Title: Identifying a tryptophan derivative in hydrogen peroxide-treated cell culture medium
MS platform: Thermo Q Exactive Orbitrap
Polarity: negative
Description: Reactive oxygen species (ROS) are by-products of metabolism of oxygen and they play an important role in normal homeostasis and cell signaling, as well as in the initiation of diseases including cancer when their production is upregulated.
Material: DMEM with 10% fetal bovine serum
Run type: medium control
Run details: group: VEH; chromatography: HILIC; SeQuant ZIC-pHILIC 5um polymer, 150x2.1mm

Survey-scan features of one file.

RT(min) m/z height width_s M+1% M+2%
10.46 299.025 9.5e4 14 - -
10.46 128.899 8.4e4 33 - -
10.46 330.481 4.2e4 12 - -
10.46 91.966 4.2e4 16 - -
10.46 178.949 4.2e4 11 - -
10.46 354.986 3.5e4 13 - -
10.46 298.028 2.8e4 12 - -
10.46 110.916 2.8e4 13 - -
10.46 146.966 2.5e4 12 - -
10.46 466.984 2.4e4 11 - -
10.46 515.994 2.1e4 9 - -
10.46 377.003 2.0e4 11 - -
10.46 177.040 1.9e4 21 - -
10.48 462.990 8.5e4 12 - -
10.48 108.919 8.3e4 13 - -
10.48 106.922 7.8e4 13 - -
10.48 127.942 5.0e4 13 - -
10.48 356.983 4.4e4 13 - -
10.48 328.484 3.6e4 12 - -
10.48 96.917 3.3e4 14 - -
10.48 407.989 2.9e4 16 - -
10.48 174.985 2.5e4 21 - -
10.48 355.985 2.3e4 18 - -
10.48 387.993 2.2e4 10 - -
10.48 358.980 1.9e4 15 - -
10.51 248.979 1.5e5 12 - -
10.51 99.969 9.7e4 30 - -
10.51 110.925 9.6e4 31 - -
10.51 246.982 8.4e4 12 - -
10.51 243.027 5.1e4 12 - -
10.51 460.993 5.0e4 12 - -
10.51 299.986 5.0e4 14 - -
10.51 252.973 3.6e4 12 - -
10.51 221.047 3.3e4 8 - -
10.51 110.984 2.7e4 14 - -
10.51 70.934 2.5e4 8 - -
10.51 327.486 2.4e4 15 - -
10.51 140.001 2.3e4 19 - -
10.51 97.973 2.3e4 27 - -
10.51 180.946 2.0e4 11 - -
10.51 72.931 2.0e4 12 - -
10.51 411.983 2.0e4 11 - -
10.53 319.007 1.4e5 10 - -
10.53 87.008 1.4e5 45 - -
10.53 301.983 1.2e5 12 - -
10.53 250.976 1.1e5 12 - -
10.53 68.995 1.0e5 21 - -
10.53 283.030 9.8e4 14 - -
10.53 303.980 9.5e4 12 - -
10.53 98.947 8.3e4 6 - -
10.53 199.970 7.3e4 12 - -
10.53 347.053 6.5e4 10 - -
10.53 321.003 5.8e4 7 - -
10.53 464.987 5.4e4 12 - -
10.53 361.007 5.0e4 10 - -
10.53 305.977 4.8e4 10 - -
10.53 409.987 4.3e4 13 - -
10.53 318.010 3.9e4 9 - -
10.53 88.003 2.8e4 27 - -
10.53 72.930 2.1e4 9 - -
10.55 98.984 1.2e5 19 - -
10.55 215.089 1.1e5 7 - -
10.55 156.042 3.8e4 7 - -
10.55 95.985 3.7e4 20 - -
10.55 131.070 3.3e4 32 - -
10.55 181.028 3.0e4 13 - -
10.55 461.770 2.1e4 19 - -
10.55 80.974 1.9e4 18 - -
10.57 168.042 1.1e5 16 - -
10.57 142.050 6.6e4 24 - -
10.57 242.148 4.0e4 11 - -
10.57 192.088 3.8e4 12 - -
10.57 144.066 2.9e4 31 - -
10.57 118.482 2.9e4 8 - -
10.57 250.093 2.0e4 13 - -
10.61 350.031 1.3e5 13 - -
10.61 352.028 1.1e5 11 - -
10.61 145.050 1.0e5 18 - -
10.61 98.948 1.0e5 8 - -
10.61 116.034 8.5e4 25 - -
10.61 282.065 7.7e4 11 - -
10.61 103.998 7.5e4 76 - -
10.61 348.108 6.4e4 9 - -
10.61 100.970 6.2e4 30 - -
10.61 92.959 6.1e4 36 - -
10.61 216.972 6.0e4 9 - -
10.61 275.054 5.5e4 11 - -
10.61 607.135 5.3e4 9 - -
10.61 318.042 5.1e4 11 - -
10.61 347.075 4.7e4 13 - -
10.61 97.021 4.2e4 31 - -
10.61 157.050 3.9e4 36 - -
10.61 195.100 3.8e4 17 - -
10.61 195.002 3.7e4 12 - -
10.61 293.978 2.9e4 9 - -
10.61 94.956 2.9e4 16 - -
10.61 156.066 2.6e4 57 - -
10.61 204.033 2.6e4 9 - -
10.61 294.161 2.5e4 9 - -
10.61 350.105 2.5e4 6 - -
10.61 286.072 2.5e4 11 - -
10.61 279.342 2.5e4 13 - -
10.61 89.008 2.4e4 21 - -
10.61 353.542 2.2e4 12 - -
10.61 204.030 2.1e4 19 - -
10.61 905.059 2.0e4 22 - -
10.61 311.128 1.9e4 6 - -
10.61 186.998 1.9e4 32 - -
10.63 172.831 2.0e5 14 - -
10.63 154.027 1.9e5 10 - -
10.63 698.081 1.0e5 10 - -
10.63 165.040 1.0e5 11 - -
10.63 108.936 9.7e4 13 - -
10.63 176.825 8.3e4 12 - -
10.63 258.982 7.9e4 11 - -
10.63 103.039 7.8e4 59 - -
10.63 156.024 7.5e4 10 - -
10.63 260.980 7.1e4 11 - -
10.63 137.023 6.9e4 31 - -
10.63 152.871 6.8e4 6 - -
10.63 217.087 6.6e4 12 - -
10.63 162.838 6.5e4 10 - -
10.63 80.916 6.1e4 38 - -
10.63 160.841 5.6e4 10 - -
10.63 154.868 4.9e4 5 - -
10.63 78.918 4.9e4 35 - -
10.63 396.046 4.7e4 10 - -
10.63 700.077 4.6e4 9 - -
10.63 302.101 4.5e4 9 - -
10.63 113.060 3.4e4 21 - -
10.63 127.014 3.3e4 18 - -
10.63 472.136 3.3e4 5 - -
10.63 576.031 3.3e4 7 - -
10.63 806.280 3.2e4 9 - -
10.63 72.992 3.0e4 24 - -
10.63 383.100 2.9e4 15 - -
10.63 173.081 2.9e4 22 - -
10.63 92.033 2.9e4 16 - -
10.63 609.132 2.5e4 11 - -
10.63 136.039 2.1e4 27 - -
10.63 226.267 2.1e4 16 - -
10.63 274.177 2.1e4 10 - -
10.63 157.131 1.9e4 19 - -
10.66 134.894 1.8e5 12 - -
10.66 241.072 1.7e5 12 - -
10.66 194.045 1.6e5 7 - -
10.66 134.865 1.6e5 27 - -
10.66 136.862 1.5e5 14 - -
10.66 197.807 1.4e5 11 - -
10.66 367.106 1.3e5 12 - -
10.66 214.974 1.2e5 9 - -
10.66 152.995 1.1e5 14 - -
10.66 130.050 9.8e4 19 - -
10.66 169.833 8.8e4 7 - -
10.66 428.109 8.6e4 11 - -
10.66 167.836 8.4e4 7 - -
10.66 513.199 8.2e4 9 - -
10.66 175.060 8.1e4 21 - -
10.66 136.891 6.6e4 14 - -
10.66 575.200 6.0e4 9 - -
10.66 102.019 5.6e4 24 - -
10.66 127.039 5.5e4 48 - -
10.66 317.992 5.0e4 11 - -
10.66 237.124 4.8e4 46 - -
10.66 228.965 4.8e4 11 - -
10.66 170.965 4.5e4 11 - -
10.66 99.019 4.3e4 40 - -
10.66 366.109 4.2e4 11 - -
10.66 171.066 4.0e4 22 - -
10.66 317.112 4.0e4 15 - -
10.66 203.055 3.5e4 13 - -
10.66 166.038 3.3e4 11 - -
10.66 300.085 3.0e4 7 - -
10.66 76.958 2.8e4 18 - -
10.66 191.974 2.7e4 7 - -
10.66 175.996 2.7e4 9 - -
10.66 229.025 2.7e4 36 - -
10.66 138.859 2.5e4 18 - -
10.66 141.055 2.3e4 28 - -
10.66 230.019 2.3e4 12 - -
10.66 187.097 2.3e4 30 - -
10.66 190.014 2.3e4 24 - -
10.66 99.008 2.3e4 15 - -
10.66 322.095 2.1e4 7 - -
10.66 254.981 2.0e4 9 - -
10.66 235.112 2.0e4 9 - -
10.66 118.120 2.0e4 12 - -
10.66 187.061 1.9e4 20 - -
10.69 125.000 1.7e5 14 - -
10.69 78.958 1.6e5 12 - -
10.69 163.062 1.6e5 7 - -
10.69 181.026 1.5e5 12 - -
10.69 215.089 1.4e5 10 - -
10.69 132.056 1.4e5 10 - -
10.69 80.964 1.3e5 53 - -
10.69 145.051 1.3e5 9 - -
10.69 306.100 1.2e5 10 - -
10.69 136.051 1.1e5 9 - -
10.69 195.810 1.1e5 11 - -
10.69 122.035 1.0e5 7 - -
